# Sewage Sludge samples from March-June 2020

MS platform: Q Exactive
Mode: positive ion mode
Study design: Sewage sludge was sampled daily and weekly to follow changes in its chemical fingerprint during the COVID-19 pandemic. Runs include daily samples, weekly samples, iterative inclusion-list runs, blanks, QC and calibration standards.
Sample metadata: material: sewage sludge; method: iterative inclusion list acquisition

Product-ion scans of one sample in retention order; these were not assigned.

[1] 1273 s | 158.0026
mz | Height
60.995 | 0.026
78.928 | 0.032
78.998 | 0.041
87.116 | 0.037
92.011 | 0.063
97.008 | 0.275
106.992 | 0.155
125.002 | 1.000
135.896 | 0.031

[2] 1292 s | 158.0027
mz | Height
50.938 | 0.030
97.008 | 0.334
106.992 | 0.161
125.002 | 1.000

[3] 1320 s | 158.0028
mz | Height
63.074 | 0.041
78.998 | 0.069
97.008 | 0.379
106.992 | 0.155
123.836 | 0.032
125.002 | 1.000
130.043 | 0.035
142.090 | 0.037

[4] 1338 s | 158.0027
mz | Height
57.071 | 0.051
88.001 | 0.042
88.076 | 0.112
97.008 | 0.356
106.992 | 0.141
125.003 | 1.000

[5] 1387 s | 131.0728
mz | Height
71.930 | 0.113
88.005 | 0.041
93.037 | 0.037
97.010 | 0.115
107.951 | 0.117
110.866 | 0.038
121.959 | 0.042
125.961 | 0.382
131.073 | 1.000

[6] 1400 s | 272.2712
mz | Height
57.071 | 0.026
72.081 | 0.027
184.177 | 0.032
240.232 | 0.086
241.235 | 1.000
255.251 | 0.133

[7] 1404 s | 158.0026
mz | Height
57.071 | 0.168
91.864 | 0.041
97.008 | 0.370
102.092 | 0.791
106.992 | 0.195
125.003 | 1.000

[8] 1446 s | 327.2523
mz | Height
54.060 | 0.059
57.071 | 1.000
67.055 | 0.092
77.078 | 0.064
98.096 | 0.067
109.101 | 0.101
127.112 | 0.403
205.021 | 0.072
315.387 | 0.077
327.252 | 0.519

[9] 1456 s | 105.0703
mz | Height
79.055 | 0.142
95.050 | 0.066
103.055 | 0.102
105.070 | 1.000

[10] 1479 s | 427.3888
mz | Height
55.069 | 0.052
82.005 | 0.063
92.010 | 0.121
153.059 | 0.077
200.109 | 0.063
234.272 | 0.074
267.121 | 0.065
269.846 | 0.069
324.325 | 1.000

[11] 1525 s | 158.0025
mz | Height
57.071 | 0.063
63.950 | 0.037
67.991 | 0.043
71.987 | 0.046
95.050 | 0.053
97.008 | 0.326
102.092 | 0.395
103.847 | 0.054
106.992 | 0.168
125.003 | 1.000

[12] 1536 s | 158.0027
mz | Height
55.931 | 0.038
57.071 | 0.088
73.029 | 0.059
85.884 | 0.047
96.892 | 0.039
97.008 | 0.263
102.091 | 0.337
106.992 | 0.154
107.924 | 0.055
125.002 | 1.000

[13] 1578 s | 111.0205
mz | Height
50.034 | 0.045
55.055 | 0.092
69.071 | 0.095
78.995 | 0.280
88.005 | 0.420
97.010 | 1.000
106.015 | 0.169
111.021 | 0.490

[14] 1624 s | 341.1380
mz | Height
57.071 | 0.073
102.886 | 0.045
160.080 | 0.058
165.018 | 0.407
170.217 | 0.057
183.029 | 1.000
265.929 | 0.057
285.075 | 0.523
341.139 | 0.093

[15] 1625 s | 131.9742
mz | Height
55.935 | 0.055
59.078 | 0.054
62.930 | 0.274
65.083 | 0.051
78.099 | 0.054
86.097 | 0.511
88.005 | 0.148
90.904 | 1.000
97.010 | 0.285
99.004 | 0.190
99.017 | 0.052
100.025 | 0.190
108.914 | 0.146
115.964 | 0.100
118.035 | 0.107
121.966 | 0.355
122.019 | 0.308
126.924 | 0.145

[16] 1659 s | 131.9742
mz | Height
55.935 | 0.059
62.930 | 0.424
69.071 | 0.084
72.938 | 0.081
86.097 | 0.535
88.005 | 0.101
89.003 | 0.168
90.904 | 1.000
97.010 | 0.229
98.007 | 0.078
99.004 | 0.182
100.025 | 0.203
108.914 | 0.205
114.141 | 0.067
118.035 | 0.153
121.966 | 0.463
122.019 | 0.249
126.924 | 0.238

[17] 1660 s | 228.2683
mz | Height
57.000 | 0.104
71.086 | 0.176
156.999 | 0.115
170.214 | 0.144
202.191 | 0.112
228.268 | 1.000

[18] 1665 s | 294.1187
mz | Height
57.071 | 0.107
71.086 | 0.094
75.973 | 0.054
88.923 | 0.046
108.979 | 0.047
135.988 | 0.917
136.972 | 0.088
163.983 | 0.205
180.778 | 0.058
181.994 | 1.000
191.180 | 0.054
221.125 | 0.052
247.804 | 0.049

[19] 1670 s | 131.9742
mz | Height
62.930 | 0.363
86.097 | 0.745
88.005 | 0.206
89.002 | 0.080
90.904 | 1.000
90.948 | 0.081
97.010 | 0.354
98.008 | 0.133
99.004 | 0.241
100.025 | 0.142
107.013 | 0.074
115.964 | 0.090
118.035 | 0.126
121.966 | 0.403
122.020 | 0.346
126.924 | 0.166

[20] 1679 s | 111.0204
mz | Height
55.055 | 0.037
67.036 | 0.032
69.071 | 0.106
69.935 | 0.032
78.995 | 0.303
87.005 | 0.057
88.005 | 0.445
97.010 | 1.000
106.015 | 0.177
111.021 | 0.372

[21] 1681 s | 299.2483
mz | Height
57.071 | 0.041
71.086 | 0.037
72.081 | 0.041
85.102 | 0.022
95.086 | 0.030
211.205 | 0.022
268.263 | 1.000
282.279 | 0.126

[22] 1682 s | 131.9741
mz | Height
60.045 | 0.067
62.927 | 0.057
62.930 | 0.406
72.938 | 0.116
79.993 | 0.055
86.097 | 0.617
88.005 | 0.160
90.904 | 1.000
97.010 | 0.383
98.008 | 0.176
99.004 | 0.152
100.025 | 0.127
108.914 | 0.178
115.965 | 0.075
118.035 | 0.130
121.966 | 0.364
122.019 | 0.322
126.924 | 0.197

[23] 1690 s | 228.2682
mz | Height
57.028 | 0.108
57.071 | 0.242
71.086 | 0.307
85.102 | 0.137
92.014 | 0.154
228.267 | 1.000

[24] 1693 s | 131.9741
mz | Height
62.930 | 0.364
77.009 | 0.058
86.097 | 0.538
88.005 | 0.118
89.002 | 0.076
90.904 | 1.000
97.010 | 0.390
98.008 | 0.140
99.003 | 0.135
100.025 | 0.138
108.914 | 0.109
115.964 | 0.057
121.966 | 0.332
122.019 | 0.292
126.925 | 0.221

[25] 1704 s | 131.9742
mz | Height
62.930 | 0.393
86.097 | 0.403
88.005 | 0.168
89.002 | 0.079
90.904 | 1.000
92.011 | 0.057
97.010 | 0.273
98.008 | 0.143
99.004 | 0.144
100.025 | 0.104
105.014 | 0.052
106.015 | 0.093
108.914 | 0.183
115.965 | 0.063
118.035 | 0.087
121.966 | 0.387
122.019 | 0.282
126.924 | 0.187

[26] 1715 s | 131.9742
mz | Height
58.066 | 0.037
62.930 | 0.235
86.097 | 0.430
87.930 | 0.038
88.005 | 0.060
90.904 | 1.000
97.010 | 0.280
97.084 | 0.038
97.930 | 0.036
98.008 | 0.153
99.004 | 0.099
100.025 | 0.125
108.914 | 0.152
118.035 | 0.084
121.966 | 0.423
122.019 | 0.209
126.924 | 0.209
131.975 | 0.044

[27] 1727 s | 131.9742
mz | Height
60.045 | 0.049
62.930 | 0.253
65.972 | 0.039
86.097 | 0.429
88.004 | 0.212
89.003 | 0.048
90.904 | 1.000
97.010 | 0.258
98.008 | 0.157
99.003 | 0.129
100.025 | 0.167
103.956 | 0.053
106.015 | 0.078
108.914 | 0.189
118.036 | 0.086
121.966 | 0.347
122.019 | 0.193
126.924 | 0.152

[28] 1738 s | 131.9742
mz | Height
62.930 | 0.256
86.097 | 0.386
88.005 | 0.177
89.002 | 0.118
90.904 | 1.000
97.010 | 0.604
98.008 | 0.298
99.004 | 0.070
100.025 | 0.109
106.015 | 0.169
107.013 | 0.041
108.914 | 0.169
115.964 | 0.118
117.960 | 0.079
118.035 | 0.090
121.966 | 0.253
122.019 | 0.158
126.925 | 0.178

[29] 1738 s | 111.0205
mz | Height
55.055 | 0.035
57.994 | 0.025
67.962 | 0.026
69.071 | 0.088
69.934 | 0.037
78.995 | 0.193
78.999 | 0.045
87.005 | 0.046
88.005 | 0.610
96.010 | 0.040
97.010 | 1.000
106.015 | 0.272
111.021 | 0.262

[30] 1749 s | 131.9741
mz | Height
62.930 | 0.338
86.097 | 0.532
88.005 | 0.281
89.002 | 0.126
90.904 | 0.606
97.010 | 1.000
98.008 | 0.429
99.004 | 0.139
100.025 | 0.182
106.015 | 0.199
107.013 | 0.126
108.914 | 0.119
115.964 | 0.124
117.960 | 0.077
118.035 | 0.123
121.966 | 0.538
122.019 | 0.182
126.924 | 0.188

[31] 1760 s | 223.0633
mz | Height
55.616 | 0.151
56.976 | 0.151
57.287 | 0.138
75.833 | 0.156
78.753 | 0.176
81.646 | 0.195
85.463 | 0.179
205.539 | 0.211
223.062 | 1.000

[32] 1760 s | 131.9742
mz | Height
62.930 | 0.340
86.097 | 0.375
88.005 | 0.327
89.003 | 0.103
90.904 | 1.000
92.012 | 0.070
97.010 | 0.883
98.008 | 0.375
99.004 | 0.083
100.024 | 0.126
106.015 | 0.257
107.013 | 0.071
108.914 | 0.195
115.964 | 0.088
118.035 | 0.090
121.966 | 0.388
122.019 | 0.167
126.925 | 0.187

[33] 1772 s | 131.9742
mz | Height
62.930 | 0.323
72.938 | 0.045
86.097 | 0.397
88.005 | 0.417
89.002 | 0.285
90.904 | 1.000
97.010 | 0.742
98.008 | 0.326
99.004 | 0.105
100.025 | 0.119
106.015 | 0.105
108.914 | 0.195
115.965 | 0.113
117.960 | 0.053
118.035 | 0.061
121.966 | 0.318
122.019 | 0.127
126.924 | 0.211

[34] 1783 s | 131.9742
mz | Height
62.930 | 0.168
86.097 | 0.251
88.005 | 0.167
89.002 | 0.083
90.904 | 1.000
97.010 | 0.473
98.007 | 0.210
99.004 | 0.037
100.025 | 0.055
106.015 | 0.136
108.914 | 0.176
115.964 | 0.066
116.972 | 0.036
118.035 | 0.043
121.966 | 0.207
122.019 | 0.059
126.924 | 0.221
131.974 | 0.035

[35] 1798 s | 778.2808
mz | Height
85.872 | 0.031
87.044 | 0.039
89.060 | 0.830
133.086 | 0.413
177.112 | 0.065
285.710 | 0.032
391.035 | 1.000
409.046 | 0.109
435.060 | 0.208
437.105 | 0.032
479.089 | 0.169
510.025 | 0.039
645.364 | 0.034
681.132 | 0.066
683.619 | 0.035
752.238 | 0.036
761.255 | 0.198
778.281 | 0.208

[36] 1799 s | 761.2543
mz | Height
72.035 | 0.047
87.045 | 0.049
89.060 | 1.000
92.013 | 0.100
133.086 | 0.503
177.112 | 0.184
391.035 | 0.818
391.081 | 0.072
409.045 | 0.146
435.061 | 0.341
479.089 | 0.301
640.542 | 0.054
761.250 | 0.161

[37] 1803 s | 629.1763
mz | Height
70.027 | 0.050
89.060 | 0.989
89.897 | 0.054
92.013 | 0.100
133.086 | 0.370
177.112 | 0.103
209.159 | 0.063
286.144 | 0.067
391.036 | 1.000
409.046 | 0.108
435.063 | 0.425
479.086 | 0.182
484.417 | 0.077
629.178 | 0.399

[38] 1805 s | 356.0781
mz | Height
137.013 | 0.022
139.051 | 0.090
142.159 | 0.021
152.059 | 0.072
161.064 | 0.058
163.027 | 0.053
174.072 | 0.081
179.034 | 1.000
180.037 | 0.708
197.044 | 0.427
198.047 | 0.349
207.054 | 0.060
220.089 | 0.021
251.081 | 0.034
299.091 | 0.054
300.094 | 0.323
346.076 | 0.022
356.078 | 0.482

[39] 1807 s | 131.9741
mz | Height
62.930 | 0.340
86.097 | 0.448
88.005 | 0.154
89.002 | 0.114
90.904 | 1.000
92.012 | 0.069
97.010 | 0.454
98.008 | 0.181
99.004 | 0.075
100.025 | 0.144
106.015 | 0.103
107.013 | 0.061
108.914 | 0.222
115.964 | 0.068
118.035 | 0.104
121.966 | 0.406
122.019 | 0.099
126.924 | 0.264

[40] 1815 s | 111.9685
mz | Height
56.966 | 0.056
59.931 | 0.042
70.943 | 0.444
88.953 | 0.519
89.002 | 0.664
98.008 | 1.000
106.963 | 0.269
107.013 | 0.170
111.969 | 0.088

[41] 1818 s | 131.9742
mz | Height
62.930 | 0.263
86.097 | 0.325
88.005 | 0.163
89.002 | 0.102
90.904 | 1.000
97.010 | 0.432
98.007 | 0.212
100.025 | 0.063
106.015 | 0.089
107.013 | 0.043
108.914 | 0.183
113.964 | 0.059
115.964 | 0.062
118.035 | 0.072
121.966 | 0.336
122.019 | 0.085
126.925 | 0.246
131.974 | 0.057

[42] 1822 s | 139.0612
mz | Height
57.936 | 0.255
58.068 | 0.025
69.045 | 0.403
77.049 | 0.025
80.963 | 0.043
83.049 | 0.031
92.011 | 0.031
97.065 | 0.035
98.962 | 0.057
111.067 | 0.081
115.964 | 0.246
116.972 | 1.000
121.040 | 0.035
121.051 | 0.041
123.163 | 0.022
131.975 | 0.029
133.959 | 0.027
139.061 | 0.564

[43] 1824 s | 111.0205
mz | Height
55.055 | 0.020
69.071 | 0.045
69.934 | 0.031
78.995 | 0.073
78.999 | 0.030
80.964 | 0.027
87.005 | 0.074
88.005 | 0.510
96.010 | 0.025
97.010 | 1.000
106.015 | 0.182
111.021 | 0.136

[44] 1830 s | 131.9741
mz | Height
62.930 | 0.284
86.097 | 0.297
88.005 | 0.226
89.002 | 0.103
90.904 | 1.000
90.948 | 0.058
97.010 | 0.319
98.008 | 0.143
99.004 | 0.034
100.025 | 0.067
106.015 | 0.055
108.914 | 0.143
115.965 | 0.046
117.960 | 0.039
118.035 | 0.039
121.966 | 0.288
122.019 | 0.088
126.924 | 0.200

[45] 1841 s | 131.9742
mz | Height
62.930 | 0.250
86.097 | 0.298
88.005 | 0.191
89.003 | 0.100
90.904 | 1.000
90.948 | 0.037
97.010 | 0.345
98.008 | 0.186
99.003 | 0.047
100.025 | 0.115
106.015 | 0.068
108.914 | 0.151
115.964 | 0.066
118.035 | 0.041
121.966 | 0.258
122.019 | 0.089
126.924 | 0.331
131.974 | 0.062

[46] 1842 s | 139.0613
mz | Height
56.966 | 0.029
57.936 | 0.233
69.045 | 0.365
79.055 | 0.027
80.963 | 0.026
93.070 | 0.039
97.065 | 0.030
111.067 | 0.070
111.967 | 0.022
112.051 | 0.040
115.964 | 0.273
116.972 | 1.000
121.040 | 0.028
121.051 | 0.046
132.958 | 0.027
133.959 | 0.024
133.975 | 0.025
139.061 | 0.463

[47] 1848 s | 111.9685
mz | Height
70.943 | 0.529
88.005 | 0.061
88.953 | 0.692
89.002 | 0.444
97.010 | 0.093
98.008 | 1.000
106.963 | 0.363
107.013 | 0.236
111.969 | 0.092

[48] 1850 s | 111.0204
mz | Height
55.055 | 0.029
69.070 | 0.025
69.934 | 0.026
78.995 | 0.073
78.999 | 0.023
87.004 | 0.075
88.005 | 0.550
96.010 | 0.025
97.010 | 1.000
106.015 | 0.193
111.021 | 0.113

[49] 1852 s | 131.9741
mz | Height
62.930 | 0.280
86.097 | 0.349
88.005 | 0.194
89.003 | 0.136
90.904 | 1.000
90.948 | 0.054
97.010 | 0.427
98.008 | 0.221
99.004 | 0.063
100.025 | 0.078
106.015 | 0.062
108.914 | 0.211
115.964 | 0.112
118.035 | 0.065
121.966 | 0.401
122.020 | 0.071
126.924 | 0.239
131.975 | 0.058

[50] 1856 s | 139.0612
mz | Height
56.966 | 0.029
57.936 | 0.244
69.045 | 0.344
69.071 | 0.028
93.070 | 0.045
95.086 | 0.030
97.065 | 0.038
98.962 | 0.047
111.067 | 0.046
112.051 | 0.036
115.964 | 0.258
116.972 | 1.000
121.039 | 0.025
121.051 | 0.037
121.101 | 0.025
131.974 | 0.029
133.959 | 0.025
139.061 | 0.445

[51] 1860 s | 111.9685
mz | Height
70.943 | 0.441
88.953 | 0.542
89.002 | 0.439
92.009 | 0.042
97.010 | 0.119
98.008 | 1.000
106.963 | 0.317
107.002 | 0.046
107.013 | 0.211
111.969 | 0.067

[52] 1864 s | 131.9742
mz | Height
62.930 | 0.303
72.938 | 0.059
86.097 | 0.332
88.005 | 0.287
89.003 | 0.071
90.904 | 1.000
97.010 | 0.446
98.008 | 0.181
99.004 | 0.061
100.025 | 0.099
106.015 | 0.099
107.012 | 0.051
108.914 | 0.157
115.964 | 0.062
118.035 | 0.067
121.966 | 0.342
122.019 | 0.110
126.924 | 0.205

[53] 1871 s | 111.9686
mz | Height
59.011 | 0.028
70.943 | 0.354
88.004 | 0.035
88.953 | 0.452
89.002 | 0.361
92.013 | 0.039
97.010 | 0.081
98.008 | 1.000
106.015 | 0.053
106.963 | 0.308
107.013 | 0.155
111.968 | 0.075

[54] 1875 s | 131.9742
mz | Height
62.930 | 0.305
86.097 | 0.356
88.005 | 0.259
89.002 | 0.109
90.904 | 1.000
97.010 | 0.528
98.008 | 0.233
99.004 | 0.046
100.024 | 0.071
106.015 | 0.102
108.914 | 0.205
115.964 | 0.064
117.960 | 0.047
118.035 | 0.059
121.966 | 0.381
122.019 | 0.071
126.924 | 0.211
131.973 | 0.053

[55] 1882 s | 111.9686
mz | Height
70.943 | 0.370
79.997 | 0.037
88.005 | 0.064
88.953 | 0.396
89.002 | 0.409
97.010 | 0.111
98.008 | 1.000
106.963 | 0.290
107.013 | 0.199
111.969 | 0.050

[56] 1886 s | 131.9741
mz | Height
62.930 | 0.315
72.938 | 0.065
86.097 | 0.278
88.005 | 0.263
89.002 | 0.133
90.904 | 1.000
97.010 | 0.447
98.008 | 0.306
100.025 | 0.072
106.015 | 0.126
107.012 | 0.050
108.914 | 0.177
115.964 | 0.127
118.035 | 0.060
121.966 | 0.386
122.019 | 0.087
126.925 | 0.221
131.974 | 0.044

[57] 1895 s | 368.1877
mz | Height
55.906 | 0.020
67.055 | 0.022
92.954 | 0.021
195.999 | 0.023
305.119 | 0.052
307.135 | 0.220
309.150 | 0.541
323.130 | 0.026
325.146 | 0.121
327.161 | 1.000
345.172 | 0.127

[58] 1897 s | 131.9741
mz | Height
62.930 | 0.526
86.097 | 0.643
88.005 | 0.579
89.003 | 0.185
90.904 | 1.000
90.948 | 0.079
97.010 | 0.783
98.008 | 0.603
99.004 | 0.083
100.025 | 0.196
106.015 | 0.180
107.013 | 0.115
108.914 | 0.137
115.964 | 0.239
118.035 | 0.095
121.966 | 0.766
122.020 | 0.195
126.924 | 0.222

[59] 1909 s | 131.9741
mz | Height
62.930 | 0.341
72.938 | 0.060
86.097 | 0.472
88.005 | 0.312
89.002 | 0.142
90.904 | 1.000
90.948 | 0.065
97.010 | 0.597
98.008 | 0.277
100.025 | 0.105
106.015 | 0.129
108.914 | 0.216
115.964 | 0.141
118.035 | 0.068
121.966 | 0.460
122.020 | 0.095
126.924 | 0.209
131.974 | 0.060

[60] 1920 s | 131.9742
mz | Height
62.930 | 0.383
79.000 | 0.046
86.097 | 0.344
88.005 | 0.328
89.003 | 0.101
90.904 | 1.000
97.010 | 0.647
98.008 | 0.297
100.025 | 0.088
106.015 | 0.113
107.013 | 0.065
108.914 | 0.156
115.964 | 0.128
117.960 | 0.047
118.035 | 0.079
121.966 | 0.384
122.019 | 0.050
126.924 | 0.177
